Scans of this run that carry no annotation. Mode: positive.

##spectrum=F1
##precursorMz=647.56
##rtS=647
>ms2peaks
[152.13, 43]
[158.97, 78]
[226.95, 100]
[270.98, 51]
[333.27, 36]
[336.93, 43]
[344.93, 43]
[352.39, 35]
[371.12, 36]
[375.93, 36]
[378.36, 38]
[378.92, 50]
[442.20, 35]
[443.93, 39]
[444.89, 38]
[446.92, 37]
[466.86, 50]
[468.84, 36]
[544.88, 39]
[645.48, 36]
[645.61, 37]
[647.56, 88]

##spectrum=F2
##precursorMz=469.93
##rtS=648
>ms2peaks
[101.53, 34]
[115.49, 35]
[128.95, 46]
[129.99, 100]
[132.99, 52]
[135.01, 47]
[158.96, 56]
[200.96, 87]
[240.92, 41]
[244.89, 35]
[263.13, 60]
[265.12, 35]
[305.18, 35]
[310.92, 59]
[311.11, 35]
[329.01, 35]
[339.95, 36]
[357.20, 37]
[359.23, 37]
[404.82, 40]
[466.82, 52]
[467.55, 38]

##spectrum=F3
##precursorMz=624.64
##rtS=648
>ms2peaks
[72.38, 18]
[129.99, 18]
[158.93, 20]
[158.97, 17]
[195.11, 18]
[216.93, 25]
[218.92, 18]
[226.95, 100]
[265.96, 26]
[282.97, 20]
[310.98, 19]
[311.29, 49]
[312.30, 19]
[340.36, 21]
[342.89, 19]
[357.15, 18]
[362.92, 17]
[398.88, 17]
[420.88, 18]
[621.41, 20]
[623.04, 19]
[624.64, 74]

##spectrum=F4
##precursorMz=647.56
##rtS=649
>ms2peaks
[150.13, 39]
[158.96, 63]
[179.04, 38]
[226.96, 89]
[263.09, 40]
[265.97, 75]
[310.00, 40]
[336.93, 100]
[338.95, 44]
[375.95, 55]
[377.90, 54]
[412.91, 49]
[443.92, 41]
[443.96, 43]
[445.02, 55]
[446.91, 56]
[447.92, 42]
[468.86, 47]
[516.84, 39]
[646.00, 52]
[647.50, 40]
[647.56, 95]

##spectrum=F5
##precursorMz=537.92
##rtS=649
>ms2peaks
[129.99, 35]
[150.13, 16]
[158.96, 63]
[197.97, 19]
[200.95, 100]
[203.11, 15]
[226.96, 32]
[237.98, 13]
[254.28, 18]
[265.96, 28]
[268.96, 15]
[282.33, 21]
[298.91, 13]
[329.86, 18]
[357.15, 14]
[398.91, 18]
[403.07, 13]
[492.54, 21]
[494.55, 14]
[535.27, 15]
[535.61, 14]
[537.62, 31]

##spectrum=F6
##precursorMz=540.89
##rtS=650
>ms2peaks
[129.99, 9]
[135.00, 23]
[158.96, 10]
[162.95, 8]
[200.95, 100]
[202.99, 8]
[207.06, 8]
[233.17, 9]
[254.29, 8]
[265.97, 8]
[268.94, 8]
[270.98, 11]
[282.32, 10]
[294.94, 8]
[318.88, 8]
[340.20, 9]
[362.87, 8]
[384.21, 9]
[493.56, 9]
[500.34, 10]
[537.63, 17]
[541.12, 14]

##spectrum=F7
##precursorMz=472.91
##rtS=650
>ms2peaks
[129.99, 23]
[135.00, 34]
[136.01, 25]
[158.96, 23]
[161.11, 21]
[172.13, 23]
[199.03, 20]
[200.95, 100]
[221.09, 17]
[226.95, 20]
[266.97, 28]
[269.07, 22]
[312.87, 20]
[334.87, 26]
[370.88, 17]
[444.82, 19]
[462.82, 22]
[470.33, 18]
[471.28, 27]
[471.34, 21]
[471.38, 19]
[473.29, 26]

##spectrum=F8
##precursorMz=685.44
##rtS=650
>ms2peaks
[151.13, 45]
[158.97, 75]
[200.96, 81]
[226.95, 100]
[265.96, 37]
[278.94, 48]
[308.91, 41]
[334.97, 35]
[342.89, 33]
[390.93, 45]
[430.09, 48]
[430.36, 47]
[480.82, 38]
[510.92, 34]
[518.86, 34]
[551.81, 38]
[562.39, 42]
[573.87, 53]
[672.73, 41]
[683.43, 40]
[685.45, 48]
[685.61, 35]

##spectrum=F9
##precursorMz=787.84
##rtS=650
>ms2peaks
[107.97, 18]
[145.96, 19]
[184.07, 21]
[185.08, 18]
[226.95, 100]
[228.96, 18]
[243.95, 35]
[294.94, 18]
[300.58, 23]
[311.94, 21]
[336.93, 20]
[362.93, 29]
[363.93, 24]
[378.92, 29]
[379.93, 22]
[472.90, 22]
[505.34, 20]
[514.90, 23]
[599.37, 18]
[602.83, 19]
[604.53, 22]
[706.82, 26]

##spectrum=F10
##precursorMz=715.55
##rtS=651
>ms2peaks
[158.96, 96]
[184.08, 40]
[197.98, 35]
[200.95, 39]
[226.95, 76]
[239.97, 38]
[242.93, 38]
[265.97, 35]
[330.26, 37]
[357.14, 36]
[378.92, 40]
[380.87, 36]
[392.93, 40]
[398.88, 63]
[404.91, 34]
[516.50, 39]
[536.84, 45]
[582.92, 39]
[647.56, 100]
[648.57, 35]
[650.58, 49]
[715.66, 38]

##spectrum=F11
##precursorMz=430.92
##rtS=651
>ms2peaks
[90.98, 14]
[150.13, 11]
[158.97, 100]
[159.97, 11]
[160.97, 8]
[186.76, 11]
[220.06, 11]
[226.95, 79]
[228.96, 12]
[284.27, 8]
[295.19, 10]
[299.20, 9]
[311.29, 10]
[322.86, 8]
[356.18, 9]
[371.16, 8]
[385.27, 13]
[416.30, 12]
[418.11, 12]
[428.28, 9]
[429.32, 9]
[431.22, 9]

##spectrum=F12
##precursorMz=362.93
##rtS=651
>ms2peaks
[90.97, 6]
[148.12, 14]
[151.00, 14]
[158.96, 100]
[160.83, 5]
[168.20, 11]
[186.13, 18]
[221.08, 8]
[226.95, 26]
[230.07, 13]
[231.06, 14]
[232.07, 16]
[233.31, 4]
[240.05, 14]
[242.06, 16]
[271.09, 20]
[296.50, 10]
[343.18, 16]
[361.22, 9]
[361.25, 17]
[363.24, 22]

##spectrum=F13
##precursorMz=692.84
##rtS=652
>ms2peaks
[158.96, 21]
[174.94, 17]
[176.94, 12]
[200.95, 13]
[216.92, 15]
[226.95, 100]
[265.97, 17]
[268.95, 15]
[270.99, 13]
[284.90, 14]
[310.01, 12]
[331.11, 14]
[336.93, 22]
[350.89, 13]
[354.90, 15]
[398.88, 12]
[486.97, 12]
[494.61, 13]
[496.56, 14]
[687.86, 12]
[689.48, 14]
[690.58, 13]

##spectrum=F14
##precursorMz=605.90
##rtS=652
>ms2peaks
[129.99, 65]
[135.00, 17]
[141.06, 14]
[158.96, 36]
[162.05, 15]
[200.95, 100]
[224.97, 16]
[226.95, 29]
[239.13, 18]
[247.08, 24]
[251.13, 16]
[265.97, 67]
[266.96, 12]
[336.93, 27]
[353.93, 16]
[494.56, 13]
[524.83, 15]
[529.33, 17]
[545.50, 13]
[556.84, 16]
[570.86, 13]
[600.82, 18]

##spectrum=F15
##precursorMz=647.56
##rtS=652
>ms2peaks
[129.99, 32]
[149.02, 26]
[150.13, 28]
[200.95, 43]
[201.05, 30]
[226.95, 81]
[231.10, 28]
[239.96, 29]
[309.01, 30]
[309.99, 29]
[336.93, 27]
[378.90, 33]
[401.95, 32]
[443.93, 30]
[445.89, 30]
[446.88, 38]
[449.41, 27]
[477.26, 33]
[558.80, 27]
[570.57, 31]
[645.56, 30]
[647.57, 100]

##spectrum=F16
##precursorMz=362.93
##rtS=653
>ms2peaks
[90.98, 32]
[120.09, 13]
[123.04, 6]
[137.13, 15]
[150.12, 19]
[158.97, 100]
[159.01, 7]
[207.10, 15]
[226.95, 54]
[229.07, 16]
[240.06, 10]
[242.21, 8]
[249.15, 13]
[304.18, 6]
[317.20, 8]
[347.18, 12]
[350.40, 14]
[359.37, 7]
[361.18, 17]
[362.62, 9]
[362.86, 9]
[363.25, 34]

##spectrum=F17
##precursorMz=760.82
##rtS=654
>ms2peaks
[150.13, 25]
[158.96, 34]
[184.07, 25]
[200.95, 25]
[216.92, 25]
[218.11, 23]
[226.95, 93]
[265.97, 28]
[283.95, 25]
[308.91, 21]
[352.91, 38]
[355.07, 21]
[362.93, 34]
[420.90, 24]
[430.92, 28]
[472.91, 23]
[493.15, 28]
[494.57, 100]
[495.57, 22]
[495.71, 24]
[513.82, 24]
[575.87, 21]

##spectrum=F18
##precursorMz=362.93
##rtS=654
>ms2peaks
[90.98, 92]
[158.97, 100]
[159.84, 17]
[184.07, 51]
[226.95, 80]
[230.06, 34]
[232.07, 87]
[240.06, 27]
[242.05, 45]
[250.99, 38]
[305.14, 42]
[329.17, 17]
[338.95, 46]
[345.23, 35]
[361.36, 43]
[362.66, 10]
[363.20, 61]
[363.24, 32]

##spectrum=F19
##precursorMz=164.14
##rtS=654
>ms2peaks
[56.08, 7]
[74.51, 6]
[104.05, 15]
[106.07, 13]
[108.08, 11]
[118.06, 7]
[119.07, 9]
[120.08, 54]
[121.09, 12]
[122.09, 7]
[123.07, 11]
[133.10, 11]
[134.10, 89]
[134.54, 7]
[135.11, 100]
[136.11, 11]
[146.10, 12]
[148.11, 39]
[149.08, 8]
[149.12, 14]
[150.12, 11]
[164.15, 60]

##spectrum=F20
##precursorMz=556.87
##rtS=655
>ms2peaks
[90.98, 28]
[107.97, 31]
[140.96, 33]
[158.96, 61]
[200.95, 100]
[216.93, 77]
[226.95, 99]
[276.93, 23]
[298.93, 23]
[337.94, 24]
[353.20, 24]
[353.92, 22]
[354.06, 28]
[368.89, 28]
[439.20, 24]
[465.52, 25]
[516.53, 27]
[539.31, 32]
[542.88, 26]
[554.38, 29]
[554.87, 23]
[555.34, 25]

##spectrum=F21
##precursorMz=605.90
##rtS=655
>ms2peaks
[129.99, 32]
[131.82, 15]
[158.97, 35]
[197.97, 26]
[200.95, 100]
[226.95, 50]
[242.94, 18]
[250.11, 18]
[265.96, 25]
[277.19, 16]
[279.11, 14]
[298.91, 18]
[336.92, 55]
[337.92, 15]
[363.18, 15]
[422.90, 17]
[435.28, 18]
[439.88, 19]
[488.84, 17]
[495.58, 19]
[538.82, 17]
[603.49, 16]

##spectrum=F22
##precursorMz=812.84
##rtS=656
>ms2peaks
[150.13, 100]
[184.07, 19]
[226.95, 35]
[243.95, 21]
[268.94, 27]
[270.98, 36]
[333.96, 20]
[404.92, 29]
[455.33, 19]
[469.92, 25]
[472.91, 39]
[473.92, 21]
[540.90, 40]
[542.92, 25]
[608.16, 19]
[608.88, 19]
[631.35, 21]
[634.89, 20]
[676.87, 36]
[734.75, 22]
[744.79, 19]
[747.27, 26]

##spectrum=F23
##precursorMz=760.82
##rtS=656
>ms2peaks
[150.13, 22]
[200.95, 51]
[201.06, 21]
[216.93, 25]
[225.08, 20]
[226.95, 100]
[251.12, 22]
[265.97, 31]
[285.10, 20]
[351.98, 23]
[352.90, 66]
[354.90, 23]
[361.19, 26]
[362.93, 22]
[401.94, 24]
[420.89, 36]
[422.89, 22]
[494.57, 73]
[495.57, 20]
[503.28, 21]
[540.90, 22]
[640.86, 20]

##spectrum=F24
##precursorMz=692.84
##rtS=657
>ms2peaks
[200.95, 33]
[217.22, 26]
[226.95, 100]
[227.95, 16]
[284.91, 17]
[292.30, 17]
[295.98, 26]
[308.91, 20]
[352.90, 28]
[354.89, 20]
[362.93, 17]
[399.23, 20]
[401.96, 17]
[420.88, 17]
[430.92, 19]
[434.89, 27]
[474.95, 18]
[494.57, 71]
[495.57, 26]
[497.58, 17]
[550.81, 19]
[588.51, 24]

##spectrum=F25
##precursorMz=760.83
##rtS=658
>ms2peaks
[151.14, 25]
[152.14, 20]
[158.97, 21]
[184.07, 20]
[226.95, 100]
[265.96, 29]
[271.99, 20]
[354.90, 25]
[381.87, 21]
[420.88, 24]
[420.89, 24]
[420.90, 29]
[423.89, 22]
[488.87, 61]
[488.93, 23]
[494.57, 54]
[498.90, 21]
[535.40, 23]
[556.87, 20]
[683.34, 30]
[684.78, 22]
[760.59, 22]

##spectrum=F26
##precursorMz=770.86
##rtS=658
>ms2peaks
[107.96, 6]
[135.00, 6]
[158.96, 7]
[175.95, 8]
[184.07, 7]
[226.95, 100]
[227.96, 6]
[253.00, 6]
[270.98, 6]
[294.94, 15]
[362.93, 50]
[363.92, 11]
[376.90, 6]
[430.92, 34]
[431.93, 7]
[439.23, 7]
[494.57, 9]
[498.90, 7]
[594.57, 6]
[599.50, 6]
[624.82, 6]
[636.32, 6]

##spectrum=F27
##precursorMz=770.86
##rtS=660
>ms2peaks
[108.08, 7]
[158.96, 16]
[173.08, 6]
[218.92, 8]
[226.95, 100]
[227.96, 11]
[273.69, 8]
[294.94, 13]
[310.93, 7]
[362.93, 68]
[363.93, 7]
[430.92, 43]
[431.91, 10]
[437.90, 7]
[494.58, 9]
[542.86, 7]
[566.88, 7]
[594.59, 8]
[701.47, 7]
[768.56, 7]
[768.61, 8]
[770.58, 7]

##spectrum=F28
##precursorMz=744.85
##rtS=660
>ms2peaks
[122.09, 21]
[184.08, 23]
[200.95, 24]
[226.95, 100]
[265.97, 56]
[270.98, 25]
[294.94, 27]
[336.93, 56]
[362.94, 31]
[401.94, 35]
[404.91, 67]
[406.91, 21]
[423.11, 25]
[430.90, 42]
[469.94, 41]
[540.89, 50]
[542.93, 20]
[608.87, 27]
[676.58, 23]
[719.85, 26]
[744.58, 32]
[744.83, 28]

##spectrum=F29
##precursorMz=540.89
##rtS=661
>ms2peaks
[82.11, 9]
[129.99, 9]
[135.00, 20]
[158.97, 14]
[200.95, 71]
[226.96, 19]
[236.24, 9]
[252.23, 8]
[252.27, 35]
[253.27, 11]
[264.27, 100]
[265.27, 50]
[266.27, 8]
[266.85, 8]
[271.99, 10]
[282.28, 24]
[282.32, 9]
[283.28, 18]
[362.86, 8]
[476.94, 8]
[539.34, 11]
[541.28, 9]

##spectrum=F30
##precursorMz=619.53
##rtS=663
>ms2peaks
[158.96, 22]
[226.95, 11]
[226.97, 14]
[239.96, 10]
[242.93, 11]
[281.95, 10]
[298.91, 15]
[310.93, 11]
[333.20, 12]
[336.92, 11]
[338.39, 11]
[356.88, 13]
[389.23, 13]
[404.93, 11]
[538.83, 15]
[592.95, 12]
[616.16, 11]
[616.55, 10]
[617.15, 13]
[619.43, 13]
[619.53, 100]
[619.62, 11]

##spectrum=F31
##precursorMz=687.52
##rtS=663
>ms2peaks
[158.96, 20]
[195.11, 10]
[197.98, 12]
[200.97, 17]
[226.95, 44]
[232.90, 11]
[243.95, 10]
[268.95, 11]
[281.96, 10]
[282.98, 11]
[299.91, 13]
[301.22, 12]
[440.97, 11]
[447.91, 11]
[547.91, 9]
[560.58, 14]
[566.90, 11]
[619.53, 100]
[620.53, 33]
[623.35, 13]
[625.51, 11]
[685.44, 46]

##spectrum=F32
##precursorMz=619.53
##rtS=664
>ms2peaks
[145.96, 7]
[150.13, 7]
[158.01, 7]
[226.96, 12]
[263.12, 7]
[282.95, 7]
[336.93, 9]
[390.77, 6]
[413.28, 6]
[456.84, 7]
[462.39, 6]
[475.48, 6]
[540.02, 9]
[560.50, 6]
[602.52, 6]
[613.24, 6]
[617.17, 8]
[617.40, 6]
[617.46, 8]
[619.31, 7]
[619.36, 6]
[619.53, 100]

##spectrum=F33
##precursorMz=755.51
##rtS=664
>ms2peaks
[158.97, 26]
[226.95, 24]
[246.91, 11]
[275.09, 15]
[294.93, 14]
[298.92, 11]
[349.94, 11]
[362.92, 13]
[415.30, 11]
[420.33, 11]
[434.91, 13]
[485.94, 16]
[619.53, 100]
[620.28, 20]
[620.53, 52]
[620.55, 25]
[621.55, 19]
[653.85, 13]
[711.42, 22]
[712.41, 20]
[736.77, 12]
[755.45, 13]

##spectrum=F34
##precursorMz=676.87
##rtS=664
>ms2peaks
[129.39, 17]
[158.97, 22]
[200.95, 100]
[201.96, 18]
[226.96, 29]
[265.96, 42]
[266.97, 19]
[268.96, 28]
[270.98, 31]
[287.09, 21]
[296.95, 17]
[336.93, 36]
[337.94, 18]
[355.03, 17]
[385.19, 20]
[395.23, 18]
[420.86, 17]
[446.91, 34]
[447.91, 20]
[475.26, 18]
[478.82, 17]
[495.57, 20]

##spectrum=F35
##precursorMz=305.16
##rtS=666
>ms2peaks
[91.05, 29]
[212.24, 52]
[213.25, 31]
[219.10, 24]
[249.12, 21]
[279.96, 15]
[303.21, 18]
[305.16, 100]

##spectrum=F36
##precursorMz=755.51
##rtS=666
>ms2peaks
[135.01, 11]
[150.13, 10]
[157.04, 10]
[158.96, 18]
[186.08, 8]
[226.95, 16]
[281.95, 9]
[302.09, 8]
[315.00, 8]
[418.94, 9]
[430.90, 8]
[485.90, 9]
[502.87, 9]
[540.89, 8]
[550.11, 8]
[590.57, 8]
[619.53, 100]
[620.54, 62]
[621.54, 12]
[622.55, 9]
[642.79, 10]
[697.50, 10]

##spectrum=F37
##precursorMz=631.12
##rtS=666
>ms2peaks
[107.96, 12]
[132.99, 11]
[150.14, 13]
[158.97, 30]
[174.94, 15]
[191.07, 11]
[200.94, 11]
[226.95, 100]
[276.22, 10]
[294.94, 9]
[310.31, 10]
[362.93, 31]
[388.85, 15]
[489.89, 10]
[560.50, 15]
[561.51, 11]
[571.51, 11]
[617.37, 11]
[627.48, 12]
[631.12, 22]
[631.21, 12]
[631.43, 15]

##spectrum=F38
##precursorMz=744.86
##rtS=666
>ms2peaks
[135.00, 31]
[200.96, 33]
[226.96, 57]
[227.96, 33]
[265.96, 42]
[333.95, 25]
[336.93, 50]
[383.90, 28]
[401.94, 45]
[404.91, 100]
[406.96, 24]
[469.92, 50]
[470.94, 24]
[472.90, 43]
[474.95, 38]
[475.94, 24]
[494.57, 26]
[540.89, 51]
[619.52, 47]
[669.20, 32]
[675.60, 46]
[744.51, 28]

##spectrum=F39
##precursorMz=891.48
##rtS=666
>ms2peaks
[150.13, 7]
[158.97, 13]
[226.95, 100]
[227.02, 8]
[228.96, 7]
[293.13, 7]
[294.94, 21]
[295.95, 15]
[297.23, 7]
[315.53, 7]
[336.94, 7]
[371.15, 7]
[420.88, 7]
[422.88, 8]
[430.94, 8]
[437.18, 7]
[472.92, 8]
[482.91, 9]
[576.83, 8]
[619.53, 7]
[620.53, 8]
[703.78, 7]

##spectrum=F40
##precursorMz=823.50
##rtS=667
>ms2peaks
[158.97, 44]
[164.13, 14]
[226.95, 100]
[325.98, 15]
[362.93, 17]
[447.91, 18]
[472.90, 14]
[502.86, 14]
[537.03, 13]
[540.89, 15]
[549.17, 13]
[556.86, 15]
[571.47, 15]
[619.53, 48]
[620.53, 23]
[638.74, 14]
[663.85, 14]
[689.29, 13]
[707.26, 13]
[738.18, 15]
[755.76, 13]
[823.47, 13]

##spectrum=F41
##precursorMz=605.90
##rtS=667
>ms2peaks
[68.61, 28]
[129.99, 54]
[158.96, 24]
[159.97, 19]
[177.10, 19]
[199.02, 25]
[200.95, 100]
[216.94, 20]
[226.95, 42]
[227.96, 25]
[238.11, 21]
[239.09, 22]
[265.97, 50]
[268.97, 21]
[271.28, 20]
[336.93, 28]
[355.06, 21]
[366.91, 24]
[403.31, 18]
[420.86, 30]
[544.78, 19]
[568.87, 21]

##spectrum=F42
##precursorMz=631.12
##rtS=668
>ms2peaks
[135.00, 10]
[158.97, 29]
[165.05, 11]
[226.95, 100]
[274.96, 9]
[294.93, 9]
[354.90, 10]
[356.96, 9]
[357.14, 10]
[362.94, 19]
[375.94, 9]
[397.20, 13]
[408.89, 9]
[440.85, 9]
[499.25, 10]
[515.41, 14]
[558.43, 10]
[565.11, 9]
[598.43, 13]
[615.31, 9]
[629.58, 9]
[631.12, 20]

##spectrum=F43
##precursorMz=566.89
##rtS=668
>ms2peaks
[137.07, 4]
[158.97, 30]
[160.97, 6]
[162.05, 5]
[164.08, 5]
[165.24, 5]
[208.94, 6]
[220.10, 8]
[226.95, 100]
[227.03, 5]
[227.96, 18]
[228.96, 4]
[230.98, 4]
[232.17, 6]
[254.29, 5]
[265.96, 5]
[270.31, 5]
[294.93, 6]
[319.16, 4]
[509.54, 4]
[564.64, 4]
[565.24, 5]

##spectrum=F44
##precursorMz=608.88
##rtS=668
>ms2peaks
[129.99, 11]
[135.00, 9]
[136.10, 11]
[149.04, 9]
[200.95, 100]
[209.13, 13]
[224.91, 13]
[226.96, 23]
[229.97, 10]
[249.08, 10]
[270.98, 12]
[281.24, 10]
[284.30, 14]
[310.94, 12]
[311.16, 10]
[412.92, 10]
[415.23, 10]
[442.39, 9]
[446.91, 9]
[534.58, 10]
[539.31, 10]
[560.62, 13]

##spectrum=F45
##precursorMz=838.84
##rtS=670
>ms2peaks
[90.97, 15]
[107.96, 15]
[173.08, 15]
[175.96, 14]
[200.97, 16]
[226.95, 82]
[227.96, 21]
[237.17, 15]
[243.94, 24]
[294.94, 39]
[336.92, 17]
[347.20, 13]
[362.93, 100]
[363.93, 19]
[430.92, 100]
[432.92, 21]
[489.43, 14]
[498.90, 52]
[566.91, 14]
[658.80, 16]
[692.78, 13]
[838.70, 14]

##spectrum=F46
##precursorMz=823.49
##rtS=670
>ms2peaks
[135.00, 17]
[158.96, 93]
[215.26, 16]
[226.95, 100]
[242.93, 18]
[294.93, 27]
[305.18, 15]
[336.92, 19]
[417.23, 20]
[430.92, 17]
[447.91, 16]
[494.57, 19]
[498.89, 17]
[502.88, 21]
[567.81, 15]
[615.17, 19]
[616.82, 23]
[619.53, 53]
[621.54, 15]
[661.81, 16]
[821.63, 23]
[823.53, 17]

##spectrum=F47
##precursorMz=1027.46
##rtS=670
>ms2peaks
[158.96, 35]
[185.02, 20]
[226.95, 94]
[227.96, 17]
[242.92, 17]
[251.13, 15]
[294.94, 70]
[295.00, 17]
[297.08, 21]
[362.93, 76]
[363.93, 15]
[364.95, 20]
[430.92, 100]
[448.89, 16]
[598.85, 15]
[613.81, 23]
[642.86, 15]
[752.80, 16]
[780.82, 21]
[825.88, 15]
[852.79, 19]
[939.84, 16]

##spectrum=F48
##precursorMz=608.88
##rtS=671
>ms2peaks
[129.99, 19]
[132.99, 19]
[135.00, 19]
[151.14, 22]
[158.96, 37]
[200.95, 100]
[201.96, 19]
[226.95, 19]
[241.10, 18]
[243.95, 18]
[265.97, 18]
[336.94, 33]
[362.92, 18]
[473.90, 20]
[488.84, 19]
[525.59, 18]
[534.87, 23]
[572.76, 18]
[580.78, 20]
[588.79, 19]
[606.39, 43]
[607.38, 19]

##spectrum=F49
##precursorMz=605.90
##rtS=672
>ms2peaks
[129.99, 19]
[197.97, 17]
[198.65, 12]
[200.95, 100]
[226.96, 77]
[227.95, 15]
[265.96, 31]
[284.29, 17]
[310.93, 20]
[329.17, 15]
[336.97, 17]
[355.08, 16]
[357.90, 17]
[362.87, 19]
[437.20, 13]
[506.87, 16]
[529.55, 18]
[537.39, 19]
[540.82, 16]
[556.84, 16]
[567.13, 20]
[603.57, 15]

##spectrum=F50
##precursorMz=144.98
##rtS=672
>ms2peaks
[80.86, 25]
[103.96, 72]
[105.95, 42]
[107.76, 5]
[121.97, 93]
[123.96, 100]
[125.67, 7]
[131.96, 56]
[132.07, 6]
[133.96, 25]

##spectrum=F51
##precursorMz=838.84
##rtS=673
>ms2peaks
[173.08, 13]
[214.97, 13]
[226.92, 16]
[226.95, 100]
[239.13, 13]
[239.74, 12]
[243.94, 13]
[257.83, 14]
[358.84, 13]
[362.93, 72]
[430.92, 83]
[431.92, 25]
[431.95, 13]
[432.93, 18]
[448.87, 13]
[472.91, 12]
[494.57, 20]
[498.90, 49]
[566.90, 20]
[619.53, 20]
[677.82, 13]
[823.66, 14]

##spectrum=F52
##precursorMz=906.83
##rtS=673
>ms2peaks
[158.97, 41]
[226.96, 42]
[227.95, 21]
[241.20, 17]
[265.97, 19]
[294.94, 27]
[308.13, 17]
[362.93, 50]
[404.92, 17]
[409.15, 18]
[413.26, 17]
[430.92, 100]
[431.92, 26]
[498.90, 63]
[582.89, 20]
[605.88, 20]
[619.54, 27]
[692.88, 18]
[702.88, 17]
[738.78, 19]
[825.85, 19]
[828.78, 17]

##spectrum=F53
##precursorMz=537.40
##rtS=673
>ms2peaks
[113.06, 11]
[130.00, 16]
[132.98, 17]
[158.97, 17]
[197.98, 33]
[200.95, 45]
[221.97, 12]
[226.95, 52]
[227.96, 17]
[265.96, 49]
[266.96, 13]
[270.98, 18]
[284.29, 11]
[294.94, 12]
[332.95, 13]
[336.93, 34]
[363.26, 15]
[464.52, 14]
[494.30, 13]
[535.28, 14]
[537.23, 12]
[537.40, 100]

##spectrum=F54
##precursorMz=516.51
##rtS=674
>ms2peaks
[106.95, 61]
[158.97, 62]
[174.93, 71]
[216.92, 49]
[216.98, 66]
[240.92, 46]
[242.92, 58]
[244.98, 52]
[295.11, 44]
[314.88, 50]
[315.23, 64]
[339.15, 58]
[360.89, 57]
[371.87, 51]
[378.33, 43]
[381.31, 51]
[402.86, 42]
[448.88, 63]
[453.22, 90]
[513.50, 49]
[514.38, 54]
[516.52, 100]

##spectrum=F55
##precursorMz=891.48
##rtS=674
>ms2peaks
[107.06, 8]
[158.96, 38]
[159.97, 6]
[224.21, 7]
[226.22, 12]
[226.95, 100]
[227.13, 9]
[227.16, 9]
[228.17, 6]
[232.17, 6]
[242.92, 7]
[266.23, 6]
[275.64, 6]
[294.95, 17]
[362.93, 8]
[404.92, 6]
[488.87, 7]
[514.91, 6]
[556.88, 7]
[624.83, 6]
[671.80, 9]
[686.43, 7]

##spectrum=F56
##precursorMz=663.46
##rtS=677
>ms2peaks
[158.97, 51]
[159.00, 25]
[200.95, 31]
[226.95, 41]
[243.93, 25]
[256.96, 33]
[257.93, 27]
[259.93, 26]
[265.97, 24]
[356.91, 24]
[380.42, 26]
[383.14, 28]
[458.20, 23]
[495.26, 65]
[496.27, 30]
[551.33, 100]
[552.33, 43]
[607.39, 97]
[608.41, 38]
[609.40, 34]
[660.59, 30]
[663.46, 53]

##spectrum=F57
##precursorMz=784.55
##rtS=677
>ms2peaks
[106.07, 14]
[106.95, 14]
[111.08, 13]
[122.10, 100]
[124.09, 42]
[158.96, 13]
[226.95, 19]
[239.97, 14]
[244.98, 13]
[265.97, 16]
[270.98, 22]
[294.94, 20]
[316.51, 15]
[362.95, 17]
[375.94, 16]
[377.95, 15]
[378.92, 14]
[447.90, 26]
[551.33, 23]
[577.54, 13]
[607.40, 38]
[663.46, 41]

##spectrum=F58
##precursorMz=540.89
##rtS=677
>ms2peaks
[132.99, 13]
[135.01, 19]
[158.96, 21]
[175.96, 16]
[200.95, 100]
[201.96, 10]
[226.95, 11]
[265.97, 17]
[270.91, 15]
[270.97, 14]
[301.18, 21]
[338.20, 9]
[340.98, 13]
[379.92, 10]
[431.86, 11]
[494.55, 13]
[497.34, 12]
[521.26, 13]
[538.32, 10]
[538.56, 12]
[538.60, 13]
[541.12, 12]

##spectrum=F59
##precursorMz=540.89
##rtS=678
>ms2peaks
[129.99, 20]
[130.99, 16]
[135.01, 46]
[158.97, 32]
[162.02, 16]
[196.06, 23]
[198.96, 18]
[200.96, 100]
[201.95, 16]
[243.95, 20]
[256.02, 21]
[261.13, 18]
[265.96, 18]
[270.14, 16]
[270.99, 21]
[283.11, 15]
[317.10, 19]
[368.18, 19]
[409.25, 24]
[493.56, 20]
[494.55, 30]
[539.33, 19]

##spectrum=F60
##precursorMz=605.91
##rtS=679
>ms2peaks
[135.00, 23]
[148.05, 17]
[158.97, 17]
[160.97, 22]
[197.99, 21]
[200.95, 100]
[226.95, 70]
[243.03, 20]
[265.96, 47]
[267.14, 19]
[268.96, 20]
[269.99, 19]
[294.94, 18]
[310.94, 23]
[312.94, 18]
[330.89, 17]
[336.93, 31]
[366.90, 21]
[524.84, 16]
[539.29, 17]
[556.81, 17]
[603.50, 19]

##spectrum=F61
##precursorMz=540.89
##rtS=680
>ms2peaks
[129.99, 16]
[135.00, 27]
[136.01, 14]
[142.94, 19]
[158.97, 64]
[200.95, 100]
[201.96, 18]
[217.12, 18]
[226.96, 20]
[227.96, 20]
[236.14, 13]
[253.15, 16]
[268.93, 14]
[268.97, 16]
[337.18, 14]
[361.07, 21]
[385.18, 18]
[389.93, 16]
[473.23, 16]
[494.53, 25]
[538.40, 13]
[538.60, 15]

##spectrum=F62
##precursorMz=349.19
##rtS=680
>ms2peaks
[134.51, 4]
[190.17, 26]
[347.42, 21]
[349.15, 13]
[349.19, 100]
[349.22, 11]
[349.41, 8]

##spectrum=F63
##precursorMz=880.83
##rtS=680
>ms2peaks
[174.94, 42]
[216.12, 37]
[217.11, 83]
[218.11, 34]
[226.95, 100]
[283.11, 36]
[294.94, 40]
[430.92, 47]
[469.92, 43]
[470.60, 37]
[474.95, 34]
[498.91, 36]
[537.92, 52]
[538.93, 38]
[541.89, 45]
[566.89, 35]
[567.98, 37]
[605.90, 52]
[608.88, 54]
[767.97, 34]
[770.86, 35]
[838.89, 42]

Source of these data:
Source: Homo sapiens
Acquired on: maXis
Preparation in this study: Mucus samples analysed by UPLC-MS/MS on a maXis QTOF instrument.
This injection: material: sinus mucus
Dataset: CF sinusitis samples
